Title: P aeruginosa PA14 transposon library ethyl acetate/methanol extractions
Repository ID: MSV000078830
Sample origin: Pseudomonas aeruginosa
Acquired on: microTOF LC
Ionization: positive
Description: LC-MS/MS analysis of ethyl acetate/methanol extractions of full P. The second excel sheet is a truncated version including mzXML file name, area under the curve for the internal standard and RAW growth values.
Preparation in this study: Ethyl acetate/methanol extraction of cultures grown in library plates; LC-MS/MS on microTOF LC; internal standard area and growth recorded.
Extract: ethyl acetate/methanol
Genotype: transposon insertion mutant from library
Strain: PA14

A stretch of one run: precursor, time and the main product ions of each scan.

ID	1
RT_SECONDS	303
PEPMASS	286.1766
             mass RelativeIntensity
          286.181               999
          186.055               739
          175.062               447
          146.061               142
          188.071               139
          187.057               125
          202.090                84
          201.074                79
          174.056                49
          200.070                49
          176.068                44
          147.066                42
          216.105                40
          160.034                27
          189.077                25
          212.119                25

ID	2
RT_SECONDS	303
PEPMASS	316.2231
             mass RelativeIntensity
          314.211               999
          159.067               682
          175.062               484
          188.070               272
          162.056               184
          186.089               183
          146.059               158
          172.076               145
          176.065               126
          174.058                90
          298.218                89
          189.080                82
          245.109                82
          158.057                75
          173.078                65
          214.118                59
          263.110                49
          200.071                49
          163.058                45
          187.091                45
          227.095                39
          160.064                38

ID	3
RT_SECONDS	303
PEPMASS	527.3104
             mass RelativeIntensity
          381.258               999
          527.317               974
          211.130               645
          357.185               546
          382.260               167
          187.055               124
          185.011               106
          409.176               100
          358.190                82
          209.088                80
          263.039                79
          397.228                75
          191.020                72
          433.268                54
          177.003                50
          203.025                50
          245.036                48
          305.129                48
          374.213                48
          378.751                45
          415.262                45
          438.231                45

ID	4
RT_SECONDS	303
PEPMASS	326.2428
             mass RelativeIntensity
          326.247               999
          324.231               495
          172.076               460
          198.091               216
          159.068               189
          173.080               187
          184.078               108
          199.093                82
          160.070                64
          186.089                53
          185.081                46
          183.069                41
          200.106                29
          145.050                24
          190.031                24
          225.117                20
          156.076                17
          271.130                17
          182.099                16

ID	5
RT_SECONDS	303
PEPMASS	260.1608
             mass RelativeIntensity
          175.062               999
          176.064               309
          146.059               278
          188.069               278
          147.060               182
          258.151               112
          156.076                90
          131.057                79
          186.072                79
          195.114                70
          190.089                53

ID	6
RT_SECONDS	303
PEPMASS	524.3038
             mass RelativeIntensity
          381.264               999
          357.184               931
          153.126               671
          211.130               589
          219.016               328
          287.115               309
          171.135               256
          185.011               236
          263.044               227
          317.127               208
          203.028               198
          290.156               198
          415.236               198
          298.158               193
          355.208               193
          196.023               188
          263.112               174
          167.077               169
          239.047               169
          391.152               169
          139.018               164
          183.003               164

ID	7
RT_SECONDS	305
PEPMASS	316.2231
             mass RelativeIntensity
          314.212               999
          175.063               602
          159.067               561
          172.074               247
          162.056               165
          188.071               159
          186.088               119
          202.082               105
          163.057                96
          176.069                87
          144.046                84
          147.065                83
          263.119                83
          216.101                74
          200.101                73
          160.068                71
          146.057                69
          227.088                57
          245.106                57
          158.061                56
          187.093                51
          214.115                51

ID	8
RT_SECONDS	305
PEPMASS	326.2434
             mass RelativeIntensity
          172.076               999
          324.231               999
          198.092               681
          159.069               511
          184.076               382
          185.081               255
          173.083               221
          160.075               220
          199.094               194
          186.089                93
          145.053                81
          200.101                77
          212.107                70
          226.128                70
          183.065                58
          214.123                58
          284.225                57
          187.092                50
          168.075                49
          182.095                48
          129.065                43
          188.073                43

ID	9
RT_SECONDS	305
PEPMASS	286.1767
             mass RelativeIntensity
          286.179               999
          186.055               658
          175.061               417
          146.059               187
          188.070               132
          202.087               107
          174.056                84
          200.069                79
          147.069                55
          176.068                50
          159.063                40
          162.056                40
          199.065                36
          201.071                34
          172.074                33
          187.058                29
          119.015                22
          143.076                21
          156.083                21
          227.117                21
          212.063                20

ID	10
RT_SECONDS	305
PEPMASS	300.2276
             mass RelativeIntensity
          300.232               999
          298.214               405
          172.073               267
          159.068               252
          184.077               119
          185.084               115
          186.090                72
          160.071                63
          188.069                46
          146.055                40
          186.216                37
          173.079                34
          198.009                25
          117.055                22
          296.224                22
          168.078                21
          158.057                20
          214.091                20
          286.066                20
          175.063                19
          196.094                19
          212.091                18

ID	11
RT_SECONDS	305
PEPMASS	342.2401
             mass RelativeIntensity
          342.243               999
          340.226               599
          172.076               372
          198.090               257
          159.067               229
          185.078               190
          183.062               171
          196.079               171
          184.071               159
          175.064               129
          176.075               126
          225.114               119
          160.075               115
          210.090               110
          215.084               110
          174.056               105
          214.088               101
          324.239                98
           98.998                91
          238.121                89
          186.081                87
          240.234                87

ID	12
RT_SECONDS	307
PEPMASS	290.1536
             mass RelativeIntensity
          288.195               999
          175.063               358
          147.066               143
          245.101                85
          176.066                73
          227.103                67
          188.075                65
          146.056                58
          209.088                50
          189.069                42
          177.068                39
          263.121                38
          254.099                30

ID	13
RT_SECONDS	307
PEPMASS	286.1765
             mass RelativeIntensity
          286.179               999
          186.054               890
          175.061               359
          188.073               160
          146.061                86
          174.054                75
          200.073                72
          176.070                67
          202.081                64
          147.066                57
          214.095                45
          189.082                45
          229.129                44
          247.139                32
          184.074                31
          201.070                28
          210.091                28
          203.088                27
          244.163                27

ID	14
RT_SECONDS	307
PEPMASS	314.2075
             mass RelativeIntensity
          175.061               999
          245.109               932
          188.070               501
          221.102               412
          263.123               405
          227.094               380
          146.059               373
          312.199               348
          174.056               323
          186.059               260
          159.065               245
          147.068               217
          214.082               199
          189.070               185
          136.051               174
          134.997               171
          172.075               171
          176.064               167
           95.018               160
          209.089               160
          185.000               153
          212.063               153

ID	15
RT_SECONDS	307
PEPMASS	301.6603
             mass RelativeIntensity
          159.069               999
          172.078               312
          299.220               289
          298.221               183
          175.062               164
          186.087               135
          144.957               119
          174.971               119
          189.045               119
          270.186               112
          200.060               106
          201.053               106
          260.077               106
          174.053               103
          245.101               100
          142.969                93
          132.043                87
          188.065                87
           96.972                84
          203.091                80
          256.186                80
          107.077                77

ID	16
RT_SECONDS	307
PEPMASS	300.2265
             mass RelativeIntensity
          298.217               999
          159.071               937
          184.075               596
          172.077               368
          185.087               328
          146.060               228
          160.072               203
          186.085               190
          202.084               137
          205.122               122
          146.991               119
          168.084               115
          173.079               112
          228.117               109
          142.071               103
          191.031               103
          171.047                97
          177.042                94
          245.106                91
          157.017                87
          214.086                87
          287.113                84

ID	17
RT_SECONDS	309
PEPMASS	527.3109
             mass RelativeIntensity
          527.317               999
          381.260               870
          211.130               450
          357.191               413
          382.268               158
          187.059                83
          185.010                67
          317.126                65
          358.193                60
          221.097                54
          245.107                52
          209.085                51
          212.133                49
          173.012                45
          433.245                45
          383.261                41
          158.998                38
          326.320                38
          169.042                37
           85.031                36
          245.031                36
          415.234                36

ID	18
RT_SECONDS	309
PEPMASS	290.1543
             mass RelativeIntensity
          288.196               999
          175.064               260
          147.068                72
          202.091                45
          188.074                42
          187.049                41
          174.059                40
          203.100                40
          172.074                38
          221.110                33

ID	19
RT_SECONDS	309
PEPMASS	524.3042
             mass RelativeIntensity
          381.258               999
          357.188               527
          211.133               385
          263.114               292
          409.185               161
          263.043               150
          129.056               136
          245.102               128
          313.138               111
          415.247               101
          116.986                99
          246.115                97
          215.052                91
          189.089                84
          245.040                82
          305.117                82
          166.995                80
          146.080                78
          187.065                76
          184.048                74
          398.236                74
          103.034                72

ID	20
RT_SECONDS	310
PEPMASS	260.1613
             mass RelativeIntensity
          260.165               999
          175.060               564
          147.066               141
          202.089               123
          176.068                96
          188.072                85
          190.081                62
          258.153                62
          177.076                44
          186.051                42
          189.087                42
          146.060                36
          157.889                34

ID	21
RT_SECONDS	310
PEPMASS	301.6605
             mass RelativeIntensity
          159.069               999
          186.059               702
          298.224               450
          202.087               427
          151.029               412
          167.011               282
          172.081               275
          176.068               244
          188.065               221
          227.098               221
          227.223               214
          173.087               206
          216.101               206
          228.136               206
          258.161               206
          263.119               206
          214.082               183
          286.184               183
          184.074               175
          212.230               175
          189.080               168
          203.091               168

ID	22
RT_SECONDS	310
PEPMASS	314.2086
             mass RelativeIntensity
          245.105               999
          175.062               798
          263.116               607
          188.071               511
          227.089               442
          209.089               343
          246.105               317
          221.103               274
          186.057               231
          312.219               218
          176.065               208
          146.056               198
          174.057               185
          199.060               185
          158.065               165
          159.073               155
          198.087               152
          244.129               135
          295.818               135
           71.052               132
          139.003               132
          193.063               119

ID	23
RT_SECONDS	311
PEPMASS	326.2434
             mass RelativeIntensity
          326.248               999
          324.232               560
          172.075               403
          198.092               253
          159.067               201
          184.075               166
          173.082               108
          160.074                87
          185.083                61
          186.091                53
          183.066                46
          200.105                34
          199.098                34
          211.099                21
          190.033                17

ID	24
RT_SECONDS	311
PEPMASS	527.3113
             mass RelativeIntensity
          527.317               999
          381.264               466
          357.187               437
          211.129               393
          382.269               158
          358.185               127
          169.044                93
          313.134                84
          187.057                64
          413.050                60
          433.241                57
          439.446                57
          131.020                50
          212.137                46
          319.744                46
          141.055                45
          332.138                44
          263.115                41
          319.084                41
          363.252                41
          479.259                41
          124.984                40

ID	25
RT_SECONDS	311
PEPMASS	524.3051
             mass RelativeIntensity
          381.265               999
          357.188               991
          211.131               528
          153.129               425
          158.996               248
          191.022               178
          203.091               173
          355.240               169
          263.115               161
          331.151               153
          433.255               140
          181.154               136
          299.127               132
          356.210               132
          419.331               128
          111.045               124
          424.083               120
          185.009               116
          305.132               116
          334.127               116
          223.024               107
          275.027               107

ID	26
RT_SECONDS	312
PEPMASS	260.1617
             mass RelativeIntensity
          260.165               999
          175.062               661
          146.057               105
          186.054                99
          176.065                94
          189.084                58
          119.077                50
          188.063                50
          258.145                44
          178.045                41
          204.110                41
          129.072                39
          244.129                38
          147.060                36
          187.061                30

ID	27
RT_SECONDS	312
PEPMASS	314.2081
             mass RelativeIntensity
          175.061               999
          159.071               506
          312.203               489
          227.091               468
          209.085               380
          188.072               376
          263.115               317
          172.074               310
          147.064               274
          245.102               274
          176.070               250
          146.054               239
          174.048               215
          214.082               204
          264.112               186
          203.089               183
          228.098               158
          178.990               141
          201.073               141
          186.082               134
           91.059               130
          170.092               127

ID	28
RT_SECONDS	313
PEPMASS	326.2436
             mass RelativeIntensity
          172.074               999
          324.232               418
          159.067               325
          184.074               230
          173.084               185
          199.096               110
          198.092               103
          190.037                72
          211.099                71
          186.091                65
          213.132                64
          160.075                62
          146.053                60
          187.096                57
          185.077                53
          253.114                50
          170.056                45
          174.086                42
          109.103                39
           91.053                34
          226.119                34
          145.057                33

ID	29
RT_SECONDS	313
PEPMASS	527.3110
             mass RelativeIntensity
          527.319               999
          381.262               724
          357.188               535
          211.129               419
          358.194               125
          329.143               114
          382.260                83
          221.106                82
          317.132                70
          245.099                56
          203.019                55
          263.115                54
          177.015                52
          185.016                52
          187.066                44
          409.173                44
          120.970                41
          188.993                39
          305.129                39
          383.263                39
          521.876                39
          169.047                38

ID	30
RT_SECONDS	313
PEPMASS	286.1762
             mass RelativeIntensity
          175.062               999
          186.054               942
          188.071               252
          146.059               217
          176.068               180
          187.057               180
          159.070               177
          189.077               172
          200.072               167
          147.070               143
          216.101               102
          202.084                92
          162.057                75
          213.113                62
          130.066                60
          224.159                53
          114.954                50
          239.076                50
          134.065                48
          158.057                48
          161.068                48
          214.091                48

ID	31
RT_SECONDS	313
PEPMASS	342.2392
             mass RelativeIntensity
          342.243               999
          159.068               330
          172.077               271
          324.229               187
          185.089               110
          186.089               101
          188.070                92
          173.075                75
          144.046                73
          198.090                68
          160.067                65
          175.066                59
          200.110                59
          244.135                59
          230.124                58
          162.059                56
           83.085                55
          240.235                52
          243.105                51
          296.279                51
          199.093                47
          118.064                44

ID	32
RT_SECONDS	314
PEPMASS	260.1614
             mass RelativeIntensity
          260.165               999
          175.062               477
          147.066               167
          186.053               106
          176.060                93
          258.162                60
          184.074                49
          187.061                46
          189.076                44
          159.068                37
          202.089                37
          120.081                36
          188.070                33
          137.086                28
          146.065                26
          245.096                26
          190.081                25

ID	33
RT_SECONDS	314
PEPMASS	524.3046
             mass RelativeIntensity
          381.262               999
          357.183               725
          211.130               597
          391.170               217
          171.140               212
          263.115               195
          227.091               190
          173.012               168
          203.018               168
          287.109               168
          158.998               125
          390.364               122
          153.126               119
          245.099               119
          245.023               117
          269.108               109
          263.046               103
          409.175               103
          239.984               100
          335.148               100
           83.050                92
          167.069                92

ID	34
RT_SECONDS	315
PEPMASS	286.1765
             mass RelativeIntensity
          186.055               999
          175.065               918
          188.070               280
          176.069               250
          200.067               214
          147.068               128
          146.059               122
          201.081               107
          189.077                87
          247.146                70
          202.090                56
          183.072                55
          119.077                53
          101.025                51
          174.053                51
          185.079                51
          158.064                49
          148.082                45
          198.090                45
          154.068                43
          144.084                41
          153.025                40

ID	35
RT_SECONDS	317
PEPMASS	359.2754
             mass RelativeIntensity
          153.127               999
          135.115               396
           97.060               154
          171.135               137
          109.100               102
           93.068                95
          172.141                88
          107.085                82
          154.124                82
           95.083                58
           71.047                55
          136.125                45
           81.069                43
          129.130                43
           69.073                41
          111.101                41
          249.930                37
           83.049                36
           79.051                33
          274.129                33
          282.123                33

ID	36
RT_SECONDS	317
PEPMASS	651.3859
             mass RelativeIntensity
          171.138               999
          153.125               630
          154.132               158
          189.150               144
          163.056               119
          135.118               106
          239.096               104
          159.078                69
          649.441                63
           85.031                60
          341.272                60
           79.051                58
          112.045                58
          240.093                56
          153.059                52
          184.065                50
           83.085                48
          193.089                48
          221.039                48
          647.217                48
          213.085                46
           95.086                44

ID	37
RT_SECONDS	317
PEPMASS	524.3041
             mass RelativeIntensity
          357.187               999
          211.131               587
          381.263               523
          245.104               418
          263.115               307
          153.126               288
          409.177               238
          287.120               215
          201.007               203
          227.094               196
          263.041               194
          171.139               192
          305.127               188
          185.009               173
          269.103               173
           98.974               167
          415.242               138
          203.094               136
          397.233               134
          391.165               130
          219.012               128
          187.055               121

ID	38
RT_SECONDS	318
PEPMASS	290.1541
             mass RelativeIntensity
          288.198               999
          175.063               223
          245.112               132
          263.114                78
          172.071                55
          188.070                49
          110.982                48
          246.111                47
          189.043                42
          147.068                37
          159.060                35
          166.995                33
          203.095                33
          153.020                32
          227.099                30

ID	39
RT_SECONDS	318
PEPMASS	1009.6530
             mass RelativeIntensity
          171.138               999
          153.127               622
          189.148               358
          359.278               128
          341.269               103
          293.124                83
          135.116                77
          172.139                73
          154.128                58
          239.092                50
          190.149                48
          275.112                33

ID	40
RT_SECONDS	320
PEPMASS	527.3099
             mass RelativeIntensity
          381.263               999
          527.316               988
          211.131               911
          357.185               675
          382.264               160
          253.145               118
          212.128               114
          263.036               105
          187.055                91
          169.047                84
          358.194                84
          505.322                80
          263.112                78
          173.012                72
          191.027                70
          203.019                70
          453.290                67
          260.160                65
          195.016                63
          289.125                63
          349.184                63
          170.997                61

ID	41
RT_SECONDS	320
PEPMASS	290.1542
             mass RelativeIntensity
          288.196               999
          175.064               258
          188.072               107
          245.099                60
          148.067                50
          209.085                40
          146.057                39

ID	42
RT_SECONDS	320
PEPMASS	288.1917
             mass RelativeIntensity
          175.062               999
          286.182               987
          186.057               701
          188.070               374
          147.068               253
          146.061               128
          200.076                92
          187.064                87
          174.049                81
          176.065                81
          202.089                79
          183.029                71
          159.064                70
          185.087                65
          214.092                65
          203.081                62
          118.067                58
          193.063                53
          198.099                53
          272.160                52
          172.107                49
          131.071                45

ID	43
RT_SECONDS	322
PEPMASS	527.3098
             mass RelativeIntensity
          527.317               999
          211.131               534
          381.260               366
          357.191               363
          382.259               242
          358.189               134
          212.133               123
          169.044               108
          397.245                98
          409.160                96
          153.128                87
          135.116                83
          525.356                77
          247.098                74
          305.121                72
          497.358                72
          383.293                70
          359.188                68
          330.131                66
          210.100                62
           71.047                57
          209.085                57

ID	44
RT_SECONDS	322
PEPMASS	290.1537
             mass RelativeIntensity
          288.197               999
          175.064               294
          188.065               110
          147.067                62
          176.067                59
          245.101                47
          202.087                41
          189.080                40

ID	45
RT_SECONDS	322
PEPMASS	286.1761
             mass RelativeIntensity
          186.055               999
          175.062               727
          188.069               370
          187.054               196
          147.070               189
          160.075               131
          189.089               114
          214.082               114
          194.100                90
          133.049                82
          130.059                77
          146.066                71
          198.090                71
          272.202                64
          132.036                58
          176.073                58
          174.052                56
          167.020                54
          209.103                54
          244.142                54
          134.065                52
          159.068                52

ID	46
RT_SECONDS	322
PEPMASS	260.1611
             mass RelativeIntensity
          175.062               999
          188.070               166
          176.060               158
          147.080               147
          174.053               101
          190.917               101
          186.066                90
          245.146                90
          252.952                84
          136.073                82
          198.090                82
          216.917                79
          203.085                74
           98.062                65
          159.084                65
          200.106                60
          258.175                60
          202.084                57
          214.978                54
          172.066                52
          187.056                46

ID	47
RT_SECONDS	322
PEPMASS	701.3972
             mass RelativeIntensity
          701.406               999
          409.288               843
          315.102               602
          503.251               298
          333.118               249
          410.292               235
          555.351               211
          211.129               161
          556.355               153
          531.283               150
          239.158               134
          301.126               134
          411.296               123
          441.305               107
          233.063               101
          699.406               101
          385.214                99
          269.098                96
          461.359                96
          273.138                90
          170.989                85
           85.025                82

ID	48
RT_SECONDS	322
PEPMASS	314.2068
             mass RelativeIntensity
          175.062               999
          146.065               820
          174.056               749
          159.069               704
          227.098               669
          228.098               624
          186.054               580
          245.107               544
          188.071               535
          199.060               535
          170.098               526
          312.196               384
          263.118               366
          242.092               330
          172.074               321
          145.050               312
          231.800               312
           85.025               303
           88.073               294
          189.082               294
          167.069               285
          213.113               285

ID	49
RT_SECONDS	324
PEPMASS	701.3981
             mass RelativeIntensity
          701.406               999
          315.106               697
          409.292               549
          503.247               211
          555.354               196
          316.109               130
          169.048               112
          333.113               108
          410.293               105
          263.040                99
          589.326                89
          211.129                88
          537.219                79
          556.352                77
          391.169                73
          373.160                72
          203.020                68
          504.249                67
           85.028                64
          185.009                60
          335.139                59
          357.187                59

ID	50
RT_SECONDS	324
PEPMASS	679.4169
             mass RelativeIntensity
          153.127               999
          199.170               898
          171.137               799
          181.159               605
          163.146               527
          135.117               243
          275.114               142
          239.092               141
          172.140               111
          293.123               110
          111.049               107
          182.162               104
          200.174                84
          217.180                79
          171.067                68
          129.054                64
          153.055                63
          240.092                61
           97.071                60
          154.130                59
          257.103                57
          159.060                42

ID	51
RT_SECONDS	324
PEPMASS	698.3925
             mass RelativeIntensity
          409.291               999
          315.108               482
          537.216               452
          503.252               438
          555.344               425
          263.048               333
          317.126               330
          203.024               282
          245.031               265
          153.123               245
          199.161               217
          211.131               211
          331.146               194
          209.029               180
          391.158               180
          415.164               177
          129.052               163
           97.067               153
          125.056               153
          136.043               139
          531.271               139
          221.033               136

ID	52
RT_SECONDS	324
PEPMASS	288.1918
             mass RelativeIntensity
          288.194               999
          286.178               439
          175.063               407
          186.056               323
          188.071               129
          187.061               124
          146.062                88
          189.081                77
          202.083                76
          201.071                72
          176.070                67
          147.072                53
          162.048                53
          148.067                38
          173.079                38
          200.105                38
          104.052                36
          159.065                33
          163.064                31
          214.119                31
          263.108                29
          198.094                28

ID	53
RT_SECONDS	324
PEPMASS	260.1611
             mass RelativeIntensity
          260.165               999
          175.061               412
          146.065               102
          186.054               100
          188.072                53
           93.058                46
           81.069                39
          214.119                39
          258.155                39
          251.019                37
          176.065                35
          147.066                33
          200.096                32
          174.053                30
          148.069                27

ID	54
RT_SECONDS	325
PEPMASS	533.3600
             mass RelativeIntensity
          153.125               999
          171.143               386
          181.156               354
          199.166               350
          163.145               328
          111.116               295
          137.133               295
          135.119               285
          161.130               204
          179.144               188
          162.138               130
          246.095               123
          119.085               117
           99.080               107
           97.104               104
          143.106               104
          359.200               104
          183.141               101
          531.383               101
           93.068                97
          218.168                88
          164.152                84

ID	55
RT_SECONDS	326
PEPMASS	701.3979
             mass RelativeIntensity
          701.403               999
          409.289               616
          315.105               330
          555.343               228
          410.294               158
          531.266               119
          333.117                95
          556.336                85
          161.011                82
          503.247                78
          212.128                73
          565.245                73
          682.250                73
          153.048                70
          169.044                70
          316.096                70
          170.048                65
          463.167                65
          532.280                65
          211.126                63
          504.257                58
          699.473                58

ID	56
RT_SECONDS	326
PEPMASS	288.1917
             mass RelativeIntensity
          175.063               999
          286.179               738
          186.053               405
          188.072               277
          176.068               249
          147.065               147
          146.062               144
          187.058               104
          202.087                90
          174.052                89
          189.078                76
          158.062                73
          161.044                69
          110.073                58
          172.074                55
          153.909                53
          159.064                53
          160.074                53
          203.136                53
          230.124                52
          198.099                50
          286.074                49

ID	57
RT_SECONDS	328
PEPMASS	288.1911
             mass RelativeIntensity
          288.195               999
          286.183               456
          175.063               427
          186.054               336
          187.056               115
          188.071                98
          147.068                88
          146.056                78
          159.060                60
          189.070                54
          160.073                43
          176.070                43
          215.137                43
          230.104                40
          148.074                37
          231.111                37
          162.064                34
          130.066                33
          174.058                27
          199.069                26
          154.067                24
          158.065                24

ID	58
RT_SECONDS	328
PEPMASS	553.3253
             mass RelativeIntensity
          211.130               999
          357.193               762
          407.275               662
          408.279               337
          169.045               312
          358.187               237
          409.287               197
          286.184               172
          240.161               144
           97.986               128
          212.128               122
          385.204               109
          207.007               106
          235.101               106
          245.026               106
          383.854               106
          229.163               100
          191.101                94
          273.134                94
          373.152                94
          221.027                91
          271.150                87

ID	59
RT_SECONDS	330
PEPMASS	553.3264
             mass RelativeIntensity
          553.332               999
          357.184               799
          211.125               605
          407.278               420
          408.286               401
          244.122               285
          358.193               208
          385.211               208
          263.116               177
          409.285               174
          551.351               150
          448.133               127
          129.060               120
          210.090               116
          232.130               116
          236.168               116
          238.978               116
          245.106               112
          271.119               112
          228.136               108
          224.025               104
          288.183               104

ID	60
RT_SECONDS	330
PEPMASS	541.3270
             mass RelativeIntensity
          541.331               999
          340.319               471
          395.279               386
          225.148               307
          371.204               288
          396.280               247
          226.148               228
          357.189               196
          211.134               193
          321.936               183
          358.185               171
          341.326               164
          372.217               161
          386.657               136
          302.111               120
          316.130               101
          397.282               101
          255.126                95
          257.135                95
          260.159                95
          373.153                95
          307.028                92

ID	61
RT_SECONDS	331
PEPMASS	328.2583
             mass RelativeIntensity
          326.244               999
          172.072               525
          159.065               468
          184.079               285
          185.075               241
          160.069               145
          173.084               145
          186.083               137
          263.098               137
           98.972               127
          209.085               127
          185.023               124
          289.125               122
          203.035               114
          258.917               109
          311.253               106
          179.024               101
           85.031                98
          120.046                98
          110.977                96
          168.075                93
          188.063                93

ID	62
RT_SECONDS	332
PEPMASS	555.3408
             mass RelativeIntensity
          553.332               999
          357.187               567
          211.130               545
          409.293               427
          407.274               410
          169.048               232
          239.159               219
          358.194               173
          385.224               132
          212.135               116
          229.129               116
          355.140                95
          357.294                89
          410.283                86
          241.180                81
          313.100                81
          381.262                81
          223.100                78
          274.140                78
          359.188                78
          181.154                76
          232.140                76

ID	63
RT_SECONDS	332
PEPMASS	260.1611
             mass RelativeIntensity
          175.061               999
          188.064               418
          258.147               202
          147.070               198
          119.088               157
          203.061               132
          186.064               129
          104.039               122
          161.052                97
          146.057                94
          216.917                87
          252.952                87
          189.071                84
          158.065                80
          176.070                80
          183.979                80
          187.057                80
          196.077                77
          159.066                73
          235.953                73
          174.053                66
